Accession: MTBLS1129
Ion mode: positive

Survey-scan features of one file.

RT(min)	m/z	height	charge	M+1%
0.38	134.119	3.7e5	1	5
0.38	689.214	1.1e5	1	17
0.38	705.190	5.5e4	1	19
0.38	116.071	4.3e4	1	6
0.38	102.091	3.8e4	-	-
0.39	144.104	4.8e5	1	5
0.39	247.044	8.0e4	1	6
0.39	230.097	3.6e4	-	-
0.40	160.134	4.0e4	1	8
0.40	327.070	3.0e4	1	13
0.40	158.028	2.6e4	-	-
0.40	348.071	2.0e4	-	-
0.40	176.038	2.0e4	-	-
0.40	371.115	1.9e4	-	-
0.41	177.957	8.7e4	-	-
0.41	205.127	2.2e4	-	-
0.42	203.054	2.9e4	-	-
0.42	136.932	1.9e4	-	-
0.46	195.969	2.1e4	-	-
0.52	84.960	7.8e5	-	-
0.52	214.919	7.5e5	-	-
0.52	298.044	7.9e4	-	-
0.52	279.096	5.5e4	-	-
0.52	316.054	2.8e4	-	-
0.54	327.067	3.1e4	1	12
0.54	113.034	3.0e4	-	-
0.54	205.100	2.7e4	-	-
0.56	174.992	9.9e4	1	4
0.56	169.035	8.4e4	-	-
0.56	188.024	4.0e4	-	-
0.56	113.964	2.1e4	1	7
0.57	204.123	4.7e5	1	7
0.57	123.056	1.1e6	1	4
0.58	133.032	5.1e4	-	-
0.58	150.058	2.2e4	1	6
0.60	137.047	2.7e6	1	7
0.60	220.999	1.6e5	1	6
0.60	119.035	5.9e4	-	-
0.60	137.320	4.4e4	-	-
0.60	357.036	2.3e4	1	18
